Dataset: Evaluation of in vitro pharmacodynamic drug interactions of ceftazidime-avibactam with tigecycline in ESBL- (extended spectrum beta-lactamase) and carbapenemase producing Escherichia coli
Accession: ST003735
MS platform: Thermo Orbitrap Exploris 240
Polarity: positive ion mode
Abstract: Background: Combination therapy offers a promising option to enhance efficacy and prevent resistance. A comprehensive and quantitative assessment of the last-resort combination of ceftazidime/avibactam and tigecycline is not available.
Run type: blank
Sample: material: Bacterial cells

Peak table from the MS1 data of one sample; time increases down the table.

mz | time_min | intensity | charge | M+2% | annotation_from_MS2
86.0963 | 7.63 | 6.3e5 | - | - | C5H12N+
122.0810 | 7.66 | 1.8e6 | - | - |
86.0962 | 7.69 | 7.2e5 | - | - | C5H12N+
122.0810 | 7.71 | 1.9e6 | 1 | - |
166.0860 | 7.71 | 1.0e6 | 1 | - | C9H11NO2 [M+H]+
150.0581 | 7.73 | 6.3e5 | - | - | Methionine, C5H11NO2S [M+H]+
120.0653 | 7.73 | 4.3e5 | - | - |
132.1017 | 7.76 | 1.3e6 | 1 | - |
86.0963 | 7.77 | 7.6e5 | - | - | C5H12N+
203.2228 | 7.83 | 7.4e5 | 1 | - | Spermine, C10H26N4 [M+H]+
150.0581 | 7.83 | 6.3e5 | - | - | Methionine, C5H11NO2S [M+H]+
116.0704 | 7.85 | 4.0e6 | - | - |
118.0861 | 7.85 | 8.3e5 | 1 | - |
70.0650 | 7.85 | 6.5e5 | 1 | - |
229.1544 | 7.85 | 5.4e5 | 1 | - |
231.1701 | 7.85 | 4.9e5 | - | - |
305.1479 | 7.85 | 4.3e5 | - | - |
132.1017 | 7.90 | 1.3e6 | - | - |
72.0806 | 7.90 | 5.5e5 | - | - |
86.0963 | 7.91 | 8.0e5 | - | - | C5H12N+
74.0963 | 7.93 | 5.4e5 | - | - |
116.0705 | 7.94 | 3.8e6 | - | - |
122.0810 | 7.94 | 1.8e6 | - | - |
150.0581 | 7.94 | 6.7e5 | - | - | Methionine, C5H11NO2S [M+H]+
285.0466 | 7.99 | 1.0e6 | - | - |
713.0655 | 7.99 | 1.0e6 | 1 | 77 |
338.0498 | 7.99 | 9.5e5 | - | - |
711.0685 | 7.99 | 8.4e5 | 1 | - |
340.0468 | 7.99 | 7.6e5 | - | - |
283.0496 | 7.99 | 6.5e5 | - | - |
717.0596 | 7.99 | 4.8e5 | - | - |
336.0528 | 7.99 | 4.7e5 | - | - |
709.0715 | 7.99 | 4.2e5 | 1 | - |
287.0437 | 8.00 | 6.6e5 | - | - |
130.0496 | 8.11 | 1.0e6 | 1 | - |
299.9593 | 8.21 | 8.3e5 | - | - |
174.0135 | 8.22 | 3.0e6 | - | - |
309.9882 | 8.22 | 1.3e6 | - | - |
162.9976 | 8.22 | 6.6e5 | - | - |
377.9756 | 8.22 | 5.2e5 | - | - |
252.9668 | 8.22 | 4.7e5 | - | - |
184.9795 | 8.22 | 4.7e5 | - | - |
242.0009 | 8.22 | 4.7e5 | - | - |
420.8845 | 8.24 | 1.2e7 | - | - |
80.9476 | 8.24 | 1.1e7 | - | - |
488.8717 | 8.24 | 9.5e6 | 1 | 31 |
616.8141 | 8.24 | 1.7e6 | 1 | 15 |
693.8366 | 8.24 | 5.7e5 | - | - |
888.7632 | 8.24 | 4.9e5 | - | - |
286.9067 | 8.24 | 4.2e5 | - | - |
226.9512 | 8.25 | 8.1e7 | 1 | 1 |
498.9005 | 8.25 | 1.5e7 | 1 | 4 |
352.8971 | 8.25 | 7.0e6 | 1 | 33 |
294.9385 | 8.25 | 3.8e6 | 1 | 2 |
770.8492 | 8.25 | 3.6e6 | 1 | 4 |
760.8204 | 8.25 | 3.1e6 | 1 | 37 |
828.8077 | 8.25 | 2.3e6 | 1 | 35 |
838.8365 | 8.25 | 2.2e6 | 1 | 6 |
694.8300 | 8.25 | 1.5e6 | 1 | - |
799.8282 | 8.25 | 4.2e5 | - | - |
430.9132 | 8.27 | 2.4e7 | 1 | 3 |
158.9638 | 8.27 | 2.3e7 | 1 | 1 |
362.9259 | 8.27 | 1.6e7 | 1 | 2 |
566.8876 | 8.27 | 1.1e7 | 1 | 4 |
634.8748 | 8.27 | 8.0e6 | 1 | 4 |
556.8589 | 8.27 | 7.1e6 | 1 | 34 |
702.8620 | 8.27 | 5.5e6 | 1 | 5 |
752.7886 | 8.27 | 9.9e5 | 1 | 21 |
896.7953 | 8.27 | 7.2e5 | 1 | 31 |
90.9765 | 8.28 | 3.2e7 | 1 | 1 |
624.8460 | 8.28 | 6.3e6 | 1 | 32 |
692.8332 | 8.28 | 4.4e6 | - | - |
422.8814 | 8.28 | 3.7e6 | - | - |
818.7789 | 8.28 | 1.0e6 | 1 | 74 |
421.8878 | 8.28 | 7.2e5 | - | - |
226.9441 | 8.28 | 6.3e5 | - | - |
82.9447 | 8.30 | 4.6e6 | - | - |
682.8044 | 8.30 | 2.2e6 | 1 | 66 |
750.7917 | 8.30 | 1.8e6 | - | - |
284.9097 | 8.30 | 1.2e6 | - | - |
886.7664 | 8.30 | 6.9e5 | - | - |
478.8429 | 8.31 | 3.9e6 | 1 | 65 |
546.8302 | 8.31 | 3.4e6 | 1 | 69 |
614.8172 | 8.31 | 2.9e6 | - | - |
740.7630 | 8.31 | 9.4e5 | - | - |
742.7600 | 8.31 | 8.9e5 | - | - |
810.7474 | 8.31 | 7.2e5 | - | - |
148.9350 | 8.31 | 5.6e5 | - | - |
808.7501 | 8.31 | 5.5e5 | - | - |
216.9224 | 8.33 | 2.7e7 | 1 | 31 |
410.8557 | 8.33 | 5.5e6 | 1 | 67 |
342.8682 | 8.33 | 2.8e6 | 1 | 63 |
536.8014 | 8.33 | 2.3e6 | 1 | 89 |
468.8142 | 8.33 | 2.1e6 | 1 | 96 |
604.7886 | 8.33 | 1.7e6 | - | - |
606.7855 | 8.33 | 1.5e6 | 1 | 34 |
64.0156 | 8.33 | 1.5e6 | - | - |
596.7566 | 8.33 | 1.4e6 | - | - |
672.7758 | 8.33 | 1.2e6 | 1 | 93 |
594.7597 | 8.33 | 1.1e6 | - | - |
664.7440 | 8.33 | 1.1e6 | - | - |
404.8210 | 8.33 | 1.1e6 | - | - |
732.7312 | 8.33 | 8.4e5 | 1 | 44 |
662.7469 | 8.33 | 7.6e5 | 1 | - |
472.8080 | 8.33 | 7.5e5 | - | - |
722.7027 | 8.33 | 7.2e5 | - | - |
540.7950 | 8.33 | 6.3e5 | - | - |
598.7537 | 8.33 | 6.2e5 | - | - |
730.7342 | 8.33 | 6.1e5 | - | - |
414.8497 | 8.33 | 5.3e5 | - | - |
666.7407 | 8.33 | 5.2e5 | - | - |
790.6896 | 8.33 | 4.7e5 | - | - |
798.7214 | 8.33 | 4.4e5 | - | - |
400.8269 | 8.34 | 3.4e6 | 1 | 92 |
208.8907 | 8.34 | 2.3e6 | - | - |
460.7824 | 8.34 | 1.8e6 | 1 | 49 |
528.7695 | 8.34 | 1.7e6 | 1 | 44 |
458.7854 | 8.34 | 1.4e6 | - | - |
526.7726 | 8.34 | 1.3e6 | - | - |
334.8365 | 8.34 | 1.2e6 | - | - |
586.7280 | 8.34 | 1.0e6 | - | - |
654.7151 | 8.34 | 8.8e5 | - | - |
516.7438 | 8.34 | 8.1e5 | - | - |
584.7309 | 8.34 | 7.3e5 | - | - |
644.6864 | 8.34 | 7.1e5 | - | - |
274.8809 | 8.34 | 6.8e5 | - | - |
588.7250 | 8.34 | 6.6e5 | - | - |
656.7121 | 8.34 | 6.5e5 | - | - |
266.8492 | 8.34 | 5.8e5 | - | - |
646.6835 | 8.34 | 5.8e5 | - | - |
652.7181 | 8.34 | 5.6e5 | - | - |
702.6449 | 8.34 | 5.0e5 | - | - |
712.6737 | 8.34 | 4.9e5 | - | - |
720.7053 | 8.34 | 4.9e5 | - | - |
714.6706 | 8.34 | 4.4e5 | - | - |
276.8779 | 8.34 | 4.2e5 | - | - |
80.9476 | 8.36 | 2.1e7 | - | - |
82.9447 | 8.36 | 8.3e6 | - | - |
206.8936 | 8.36 | 3.3e6 | - | - |
392.7952 | 8.36 | 2.3e6 | 1 | 44 |
390.7981 | 8.36 | 1.8e6 | - | - |
450.7536 | 8.36 | 1.4e6 | - | - |
518.7408 | 8.36 | 1.3e6 | 1 | 75 |
382.7664 | 8.36 | 1.2e6 | - | - |
332.8394 | 8.36 | 1.1e6 | - | - |
254.8234 | 8.36 | 1.1e6 | - | - |
508.7120 | 8.36 | 9.7e5 | - | - |
452.7507 | 8.36 | 9.2e5 | - | - |
576.6992 | 8.36 | 8.5e5 | - | - |
448.7566 | 8.36 | 8.5e5 | - | - |
247.1084 | 8.36 | 8.3e5 | - | - |
380.7694 | 8.36 | 7.7e5 | - | - |
510.7091 | 8.36 | 7.3e5 | - | - |
500.6804 | 8.36 | 7.1e5 | - | - |
578.6962 | 8.36 | 6.8e5 | - | - |
566.6704 | 8.36 | 6.2e5 | - | - |
568.6675 | 8.36 | 6.0e5 | - | - |
634.6576 | 8.36 | 5.6e5 | - | - |
264.8521 | 8.36 | 5.6e5 | - | - |
506.7150 | 8.36 | 5.6e5 | - | - |
636.6547 | 8.36 | 4.9e5 | - | - |
626.6259 | 8.36 | 4.6e5 | - | - |
324.8077 | 8.37 | 1.4e6 | - | - |
440.7248 | 8.37 | 1.3e6 | - | - |
196.8648 | 8.37 | 1.3e6 | - | - |
312.7819 | 8.37 | 1.2e6 | - | - |
322.8106 | 8.37 | 1.2e6 | - | - |
256.8204 | 8.37 | 1.2e6 | - | - |
198.8619 | 8.37 | 1.2e6 | - | - |
442.7219 | 8.37 | 9.7e5 | - | - |
434.6902 | 8.37 | 8.8e5 | - | - |
428.6990 | 8.37 | 8.0e5 | - | - |
384.7634 | 8.37 | 7.7e5 | - | - |
498.6833 | 8.37 | 7.4e5 | - | - |
326.8048 | 8.37 | 7.2e5 | - | - |
438.7278 | 8.37 | 6.4e5 | - | - |
606.5684 | 8.37 | 6.4e5 | - | - |
444.7190 | 8.37 | 5.1e5 | - | - |
80.9476 | 8.39 | 2.3e7 | - | - |
314.7789 | 8.39 | 1.8e6 | - | - |
430.6961 | 8.39 | 1.5e6 | - | - |
64.0156 | 8.39 | 1.5e6 | - | - |
432.6931 | 8.39 | 1.4e6 | - | - |
316.7759 | 8.39 | 1.1e6 | - | - |
490.6516 | 8.39 | 8.3e5 | - | - |
488.6545 | 8.39 | 7.4e5 | - | - |
258.8174 | 8.39 | 6.2e5 | - | - |
492.6485 | 8.39 | 5.7e5 | - | - |
372.7375 | 8.39 | 4.9e5 | - | - |
608.5655 | 8.39 | 4.4e5 | - | - |
782.4408 | 8.39 | 4.4e5 | - | - |
80.9477 | 8.45 | 1.1e7 | - | - |
116.0704 | 8.45 | 2.4e6 | - | - | C5H10NO2+
166.0860 | 8.47 | 7.0e5 | - | - |
247.1084 | 8.48 | 2.0e6 | 1 | 5 |
122.0809 | 8.48 | 1.1e6 | - | - |
315.0957 | 8.50 | 5.2e5 | - | - |
122.0810 | 8.55 | 1.2e6 | - | - |
70.0650 | 8.55 | 6.2e5 | - | - |
116.0704 | 8.61 | 3.4e6 | - | - |
72.0806 | 8.61 | 5.1e5 | - | - |
132.1017 | 8.64 | 1.2e6 | - | - |
86.0963 | 8.64 | 6.9e5 | - | - | C5H12N+
122.0810 | 8.65 | 1.2e6 | - | - |
166.0860 | 8.67 | 9.1e5 | - | - | C9H11NO2 [M+H]+
116.0704 | 8.68 | 3.6e6 | - | - | C5H10NO2+
72.0806 | 8.68 | 5.0e5 | - | - |
70.0650 | 8.72 | 6.3e5 | - | - |
132.1017 | 8.78 | 1.2e6 | - | - |
118.0861 | 8.78 | 7.3e5 | - | - |
70.0650 | 8.82 | 6.1e5 | - | - |
72.0806 | 8.84 | 5.3e5 | - | - |
116.0704 | 8.86 | 3.6e6 | - | - |
166.0860 | 8.86 | 9.1e5 | - | - |
74.0963 | 8.86 | 4.8e5 | - | - |
74.0963 | 8.90 | 5.0e5 | - | - |
118.0861 | 8.98 | 7.7e5 | - | - |
122.0810 | 9.01 | 1.4e6 | - | - |
72.0806 | 9.04 | 5.6e5 | - | - |
150.0581 | 9.13 | 5.9e5 | - | - | Methionine, C5H11NO2S [M+H]+
86.0963 | 9.15 | 8.0e5 | - | - | C5H12N+
116.0704 | 9.21 | 3.8e6 | 1 | - |
166.0860 | 9.21 | 9.8e5 | - | - | C9H11NO2 [M+H]+
70.0650 | 9.21 | 6.4e5 | - | - |
74.0963 | 9.27 | 6.5e5 | - | - |
132.1017 | 9.32 | 1.4e6 | - | - | C6H14NO2+
116.0704 | 9.33 | 3.7e6 | - | - |
122.0810 | 9.33 | 1.5e6 | - | - |
72.0806 | 9.33 | 6.2e5 | - | - |
470.8111 | 9.33 | 5.4e5 | 1 | - |
74.0963 | 9.35 | 1.2e6 | - | - |
166.0860 | 9.35 | 1.0e6 | - | - | C9H11NO2 [M+H]+
70.0650 | 9.35 | 6.7e5 | - | - |
494.8110 | 9.38 | 8.4e5 | - | - |
74.0963 | 9.43 | 1.2e6 | 1 | - |
70.0650 | 9.50 | 6.5e5 | - | - |
120.0653 | 9.50 | 4.3e5 | - | - |
86.0963 | 9.52 | 8.3e5 | - | - | C5H12N+
74.0963 | 9.55 | 5.4e5 | - | - |
116.0704 | 9.57 | 3.8e6 | - | - |
122.0810 | 9.57 | 1.5e6 | - | - |
166.0860 | 9.58 | 9.7e5 | - | - | C9H11NO2 [M+H]+
72.0806 | 9.58 | 5.8e5 | - | - |
70.0649 | 9.60 | 6.0e5 | - | - |
116.0704 | 9.64 | 3.8e6 | - | - |
118.0861 | 9.69 | 8.7e5 | - | - |
122.0810 | 9.77 | 1.5e6 | - | - |
166.0860 | 9.77 | 1.0e6 | - | - | C9H11NO2 [M+H]+
116.0704 | 9.83 | 3.9e6 | 1 | - | C5H10NO2+
86.0963 | 9.84 | 8.3e5 | - | - | C5H12N+
72.0806 | 9.89 | 5.6e5 | - | - |
90.0548 | 9.89 | 4.4e5 | - | - | C3H8NO2+
122.0810 | 9.94 | 1.6e6 | - | - |
70.0650 | 9.94 | 6.6e5 | - | - |
122.0810 | 9.98 | 1.6e6 | - | - |
118.0861 | 10.00 | 8.6e5 | - | - |
116.0705 | 10.04 | 3.8e6 | - | - |
72.0806 | 10.09 | 6.3e5 | - | - |
70.0650 | 10.11 | 6.8e5 | - | - |
166.0860 | 10.14 | 9.8e5 | - | - |
118.0861 | 10.15 | 8.7e5 | - | - |
72.0806 | 10.15 | 5.9e5 | - | - |
90.0548 | 10.15 | 4.2e5 | - | - |
122.0810 | 10.20 | 1.6e6 | - | - |
86.0963 | 10.24 | 8.7e5 | - | - | C5H12N+
116.0705 | 10.29 | 3.6e6 | - | - | C5H10NO2+
118.0861 | 10.31 | 8.9e5 | - | - |
72.0806 | 10.31 | 5.9e5 | - | - |
70.0650 | 10.32 | 6.6e5 | - | - |
116.0704 | 10.34 | 3.8e6 | - | - | C5H10NO2+
166.0861 | 10.35 | 1.0e6 | - | - | C9H11NO2 [M+H]+
116.0704 | 10.48 | 3.7e6 | - | - |
122.0810 | 10.48 | 1.6e6 | - | - |
86.0963 | 10.48 | 8.6e5 | - | - | C5H12N+
116.0704 | 10.51 | 3.9e6 | - | - |
132.1018 | 10.52 | 1.3e6 | - | - |
86.0963 | 10.55 | 8.7e5 | - | - | C5H12N+
116.0705 | 10.57 | 3.8e6 | - | - |
116.0704 | 10.61 | 3.9e6 | 1 | - |
166.0860 | 10.61 | 1.0e6 | - | - | C9H11NO2 [M+H]+
118.0861 | 10.66 | 8.8e5 | - | - |
72.0806 | 10.67 | 6.0e5 | - | - |
90.0548 | 10.67 | 4.7e5 | - | - | C3H8NO2+
122.0810 | 10.74 | 1.8e6 | - | - |
132.1017 | 10.74 | 1.5e6 | - | - | C6H14NO2+
150.0581 | 10.74 | 6.3e5 | - | - | Methionine, C5H11NO2S [M+H]+
90.0548 | 10.74 | 4.8e5 | - | - |
116.0704 | 10.81 | 3.8e6 | - | - |
72.0806 | 10.86 | 6.0e5 | - | - |
116.0704 | 10.87 | 3.9e6 | - | - |
166.0860 | 10.92 | 1.0e6 | - | - | C9H11NO2 [M+H]+
72.0806 | 10.94 | 6.0e5 | - | - |
86.0963 | 11.00 | 8.8e5 | - | - | C5H12N+
116.0704 | 11.06 | 3.7e6 | - | - |
122.0809 | 11.07 | 1.7e6 | - | - |
118.0861 | 11.12 | 9.2e5 | - | - |
116.0704 | 11.15 | 3.9e6 | 1 | - |
122.0810 | 11.15 | 1.7e6 | - | - |
72.0806 | 11.15 | 6.1e5 | - | - |
120.0653 | 11.15 | 4.4e5 | - | - |
90.0548 | 11.17 | 4.6e5 | - | - |
116.0704 | 11.23 | 3.7e6 | - | - |
122.0809 | 11.23 | 1.7e6 | - | - |
116.0704 | 11.26 | 3.6e6 | - | - |
122.0810 | 11.28 | 1.7e6 | - | - |
90.0548 | 11.29 | 4.7e5 | - | - |
118.0861 | 11.34 | 9.0e5 | - | - |
72.0806 | 11.35 | 5.9e5 | - | - |
116.0704 | 11.37 | 3.9e6 | 1 | - |
70.0650 | 11.37 | 6.8e5 | - | - |
166.0860 | 11.43 | 1.0e6 | - | - | C9H11NO2 [M+H]+
118.0860 | 11.46 | 9.0e5 | - | - |
86.0962 | 11.49 | 8.9e5 | - | - | C5H12N+
90.0548 | 11.52 | 4.6e5 | - | - |
116.0704 | 11.57 | 4.0e6 | - | - |
122.0809 | 11.57 | 1.8e6 | - | - |
116.0704 | 11.62 | 3.6e6 | - | - |
118.0860 | 11.63 | 9.9e5 | - | - |
116.0704 | 11.73 | 3.9e6 | - | - |
166.0860 | 11.73 | 1.0e6 | - | - | C9H11NO2 [M+H]+
120.0653 | 11.73 | 4.3e5 | - | - |
132.1016 | 11.74 | 1.5e6 | - | - |
90.0548 | 11.74 | 4.7e5 | - | - |
122.0809 | 11.79 | 1.7e6 | - | - |
116.0704 | 11.80 | 3.9e6 | - | - |
118.0860 | 11.80 | 9.2e5 | - | - |
70.0649 | 11.80 | 6.6e5 | - | - |
116.0704 | 11.85 | 4.0e6 | - | - |
86.0962 | 11.85 | 9.3e5 | - | - | C5H12N+
72.0806 | 11.85 | 6.1e5 | - | - |
166.0860 | 11.89 | 1.1e6 | - | - | C9H11NO2 [M+H]+
116.0704 | 12.00 | 3.7e6 | - | - |
122.0809 | 12.02 | 1.7e6 | - | - |
118.0860 | 12.02 | 9.3e5 | - | - |
86.0963 | 12.02 | 8.9e5 | - | - | C5H12N+
116.0704 | 12.03 | 3.8e6 | - | - |
72.0806 | 12.05 | 6.0e5 | - | - |
122.0810 | 12.06 | 1.7e6 | - | - |
90.0548 | 12.08 | 4.7e5 | - | - |
122.0809 | 12.11 | 1.7e6 | - | - |
86.0962 | 12.11 | 9.3e5 | - | - | C5H12N+
118.0860 | 12.13 | 9.6e5 | - | - |
72.0806 | 12.17 | 6.0e5 | - | - |
116.0704 | 12.22 | 4.0e6 | - | - |
118.0860 | 12.25 | 9.4e5 | - | - |
132.1016 | 12.27 | 1.5e6 | - | - |
116.0704 | 12.28 | 3.8e6 | - | - |
120.0653 | 12.28 | 4.3e5 | - | - |
122.0809 | 12.31 | 1.8e6 | - | - |
86.0962 | 12.31 | 9.3e5 | - | - | C5H12N+
166.0860 | 12.33 | 1.0e6 | - | - | C9H11NO2 [M+H]+
116.0705 | 12.39 | 3.5e6 | - | - |
118.0861 | 12.40 | 9.6e5 | - | - |
70.0650 | 12.47 | 6.7e5 | - | - |
120.0653 | 12.47 | 4.2e5 | - | - |
86.0963 | 12.48 | 9.4e5 | - | - | C5H12N+
90.0548 | 12.48 | 4.9e5 | - | - |
122.0810 | 12.50 | 1.9e6 | - | - |
132.1017 | 12.50 | 1.5e6 | - | - |
166.0860 | 12.54 | 1.1e6 | - | - |
118.0861 | 12.54 | 1.0e6 | - | - |
70.0650 | 12.57 | 7.1e5 | - | - |
120.0653 | 12.65 | 4.4e5 | - | - |
132.1017 | 12.67 | 1.5e6 | - | - |
122.0810 | 12.68 | 1.8e6 | - | - |
116.0704 | 12.71 | 4.2e6 | - | - |
70.0649 | 12.71 | 7.4e5 | - | - |
90.0548 | 12.71 | 5.2e5 | - | - |
116.0704 | 12.74 | 4.1e6 | - | - |
132.1017 | 12.74 | 1.5e6 | - | - |
132.1017 | 12.79 | 1.6e6 | - | - |
166.0860 | 12.79 | 1.1e6 | - | - | C9H11NO2 [M+H]+
116.0704 | 12.81 | 4.4e6 | - | - |
86.0962 | 12.82 | 8.8e5 | - | - | C5H12N+
120.0653 | 12.84 | 4.8e5 | - | - |
70.0650 | 12.85 | 7.4e5 | - | - |
72.0806 | 12.85 | 6.4e5 | - | - |
118.0860 | 12.88 | 1.2e6 | - | - |
116.0705 | 12.91 | 4.1e6 | - | - |
122.0809 | 12.94 | 1.9e6 | - | - |
86.0962 | 12.94 | 8.9e5 | - | - | C5H12N+
70.0650 | 12.94 | 7.3e5 | - | - |
120.0653 | 12.94 | 4.7e5 | - | - |
118.0860 | 12.96 | 1.2e6 | - | - |
166.0860 | 12.96 | 1.1e6 | 1 | - | C9H11NO2 [M+H]+
72.0806 | 13.01 | 6.3e5 | - | - |
122.0809 | 13.05 | 1.8e6 | - | - |
118.0861 | 13.14 | 1.2e6 | - | - |
86.0963 | 13.14 | 9.1e5 | - | - | C5H12N+
116.0704 | 13.16 | 4.1e6 | - | - |
90.0548 | 13.16 | 5.3e5 | - | - | C3H8NO2+
132.1017 | 13.17 | 1.6e6 | - | - |
122.0810 | 13.19 | 1.8e6 | - | - |
120.0653 | 13.19 | 4.4e5 | - | - |
72.0806 | 13.21 | 6.2e5 | - | - |
166.0860 | 13.22 | 1.1e6 | - | - | C9H11NO2 [M+H]+
116.0704 | 13.27 | 4.2e6 | - | - |
122.0810 | 13.27 | 1.8e6 | - | - |
86.0963 | 13.28 | 9.3e5 | - | - | C5H12N+
72.0806 | 13.28 | 6.1e5 | - | - |
